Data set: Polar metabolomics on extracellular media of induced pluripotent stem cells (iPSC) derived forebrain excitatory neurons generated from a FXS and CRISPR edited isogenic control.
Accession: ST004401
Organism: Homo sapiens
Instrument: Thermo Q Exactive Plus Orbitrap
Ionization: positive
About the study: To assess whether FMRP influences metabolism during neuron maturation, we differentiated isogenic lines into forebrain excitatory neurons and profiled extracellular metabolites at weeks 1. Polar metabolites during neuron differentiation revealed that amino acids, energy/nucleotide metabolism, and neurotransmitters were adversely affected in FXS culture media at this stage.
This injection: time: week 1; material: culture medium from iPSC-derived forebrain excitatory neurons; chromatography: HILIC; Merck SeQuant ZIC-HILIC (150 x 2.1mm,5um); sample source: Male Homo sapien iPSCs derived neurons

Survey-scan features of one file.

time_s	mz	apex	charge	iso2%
3	158.118	5.8e5	-	-
4	98.072	1.8e6	-	-
4	97.076	1.3e6	-	-
4	110.072	8.8e5	-	-
10	107.061	6.0e5	-	-
18	136.062	1.9e6	-	-
19	73.077	1.5e6	-	-
23	107.061	6.7e5	-	-
29	127.087	6.0e5	1	-
42	73.077	1.8e6	-	-
42	95.061	7.6e5	-	-
45	116.071	6.6e5	-	-
47	112.087	1.3e6	-	-
52	107.061	9.6e5	1	-
52	95.061	9.2e5	-	-
52	113.108	6.1e5	-	-
52	124.087	5.9e5	-	-
54	127.087	6.8e5	-	-
54	72.081	5.7e5	1	-
58	136.062	1.6e6	-	-
58	97.076	1.2e6	-	-
58	130.123	6.9e5	-	-
63	130.159	1.2e7	1	-
83	168.069	3.5e6	-	-
83	73.077	1.6e6	-	-
83	90.092	1.3e6	-	-
83	95.061	7.5e5	-	-
83	72.081	5.8e5	1	-
96	127.087	6.6e5	-	-
98	130.123	7.7e5	-	-
98	95.061	7.2e5	-	-
99	237.196	9.5e5	1	-
106	116.071	9.3e5	-	-
109	113.071	5.2e5	-	-
111	88.076	2.6e6	-	-
111	95.061	7.5e5	-	-
115	168.069	3.4e6	-	-
117	74.097	3.8e6	-	-
119	393.286	9.6e6	1	3
119	376.259	7.0e6	1	3
119	449.348	3.0e6	1	-
119	421.317	1.8e6	1	-
119	448.328	7.0e5	1	-
121	505.411	5.4e5	-	-
121	415.211	5.3e5	1	-
122	387.180	1.5e6	1	-
124	98.984	2.5e6	-	-
124	470.247	5.4e5	-	-
127	470.143	5.2e8	1	3
127	136.062	3.8e7	1	-
127	939.279	2.9e7	1	12
127	265.047	2.6e7	1	1
127	98.985	4.2e6	-	-
127	176.995	2.2e6	-	-
127	97.029	2.1e6	-	-
127	207.101	1.7e6	1	-
127	104.364	1.3e6	-	-
127	117.535	1.1e6	-	-
128	206.104	1.0e8	1	-
128	492.125	3.1e6	1	-
128	140.011	1.3e6	-	-
128	961.261	1.1e6	1	20
128	119.035	9.9e5	-	-
128	71.048	6.9e5	-	-
128	137.059	6.2e5	-	-
132	206.114	4.9e5	-	-
134	408.187	7.2e5	1	-
136	290.269	9.0e6	1	2
136	123.081	5.4e5	-	-
139	230.248	5.1e5	1	-
141	168.069	1.9e6	-	-
141	228.085	8.5e5	1	-
141	226.180	5.0e5	1	-
142	98.072	6.9e5	-	-
144	309.148	1.4e7	1	4
144	331.129	6.2e5	1	-
144	343.295	6.2e5	1	-
144	239.106	5.4e5	-	-
145	708.242	2.1e6	1	9
145	240.123	8.8e5	1	-
147	266.161	1.6e6	1	-
147	611.189	1.1e6	1	-
148	275.139	8.8e5	1	-
149	239.149	1.0e6	1	-
149	220.097	7.1e5	1	40
151	239.139	8.8e5	1	-
151	488.154	7.5e5	1	-
152	282.114	3.8e6	2	-
152	130.159	1.1e6	-	-
152	112.087	9.7e5	-	-
154	168.069	1.8e6	-	-
154	73.077	1.3e6	-	-
154	90.092	1.1e6	-	-
154	213.098	1.0e6	-	-
154	97.076	9.9e5	-	-
154	131.118	9.6e5	-	-
154	95.061	7.8e5	-	-
154	110.072	6.9e5	-	-
154	130.123	5.8e5	-	-
155	195.123	8.5e5	1	5
155	104.071	8.3e5	-	-
158	114.092	5.4e6	1	-
159	400.101	8.5e7	1	2
159	422.083	1.6e6	-	-
159	194.085	9.8e5	-	-
161	116.071	9.5e5	-	-
161	799.195	6.8e5	1	-
161	267.145	5.8e5	1	-
165	74.097	4.4e6	-	-
167	112.087	9.4e5	-	-
167	116.071	8.7e5	-	-
168	338.146	8.9e6	-	-
168	168.069	1.9e6	-	-
168	90.092	9.7e5	-	-
168	111.092	5.0e5	-	-
172	339.149	1.3e6	-	-
172	97.076	1.2e6	-	-
172	104.107	6.3e5	-	-
172	113.071	5.3e5	-	-
174	73.077	1.4e6	-	-
175	175.087	5.9e5	1	-
182	224.114	4.0e7	1	-
182	130.159	9.3e5	-	-
182	225.111	6.8e5	1	-
184	154.072	5.2e6	1	-
188	97.076	1.2e6	-	-
188	95.061	7.1e5	-	-
188	115.087	6.2e5	-	-
188	111.092	6.1e5	1	-
188	127.123	6.1e5	-	-
188	104.107	5.5e5	-	-
190	168.069	2.1e6	1	-
193	112.087	1.0e6	-	-
195	124.059	3.0e6	1	-
195	73.077	1.6e6	-	-
195	355.063	1.5e6	1	7
197	123.055	4.7e7	1	-
197	74.097	4.7e6	-	-
197	130.159	1.1e6	-	-
198	172.097	9.5e5	-	-
200	167.093	2.7e6	-	-
203	171.149	2.3e6	-	-
203	168.069	2.2e6	-	-
204	167.093	3.5e6	1	-
204	97.076	1.1e6	-	-
204	113.108	5.3e5	-	-
205	341.127	6.0e6	1	4
208	74.097	4.9e6	-	-
208	95.061	9.0e5	-	-
210	112.087	1.1e6	-	-
210	130.159	1.1e6	-	-
211	97.076	1.2e6	-	-
211	72.081	5.8e5	-	-
213	74.097	4.8e6	-	-
213	91.055	6.1e5	-	-
217	178.123	2.9e7	-	-
217	97.076	1.2e6	-	-
217	112.087	1.1e6	-	-
224	112.087	9.9e5	1	-
226	179.126	3.3e6	-	-
226	168.069	1.8e6	-	-
226	130.159	1.2e6	-	-
226	121.040	1.1e6	1	-
226	139.050	6.7e5	1	-
227	98.072	1.6e6	-	-
227	97.076	1.5e6	1	-
227	90.092	1.2e6	-	-
227	110.072	1.0e6	1	-
227	113.071	7.1e5	-	-
227	104.107	6.6e5	-	-
227	124.087	6.5e5	-	-
227	111.092	6.4e5	-	-
227	128.954	6.3e5	-	-
227	156.042	5.9e5	-	-
229	83.061	6.7e5	-	-
229	170.089	5.6e5	-	-
230	152.071	1.3e7	1	1
230	134.060	2.4e6	1	2
230	130.159	1.2e6	-	-
231	170.081	7.9e7	1	1
231	74.097	5.2e6	1	-
231	157.170	6.6e5	1	-
231	124.076	5.7e5	-	-
237	276.196	1.0e6	-	-
237	150.055	9.7e5	1	-
237	168.066	6.2e5	1	26
239	226.118	1.5e6	-	-
240	97.076	1.4e6	-	-
247	74.097	4.6e6	-	-
249	97.076	1.4e6	-	-
249	112.087	1.2e6	-	-
249	130.159	1.1e6	-	-
249	232.154	9.8e5	1	-
256	90.092	1.1e6	-	-
256	113.108	5.7e5	-	-
258	268.104	1.1e6	1	-
259	128.071	5.3e5	1	-
260	186.112	2.1e6	-	-
263	222.116	2.9e6	1	-
266	402.126	1.2e6	1	8
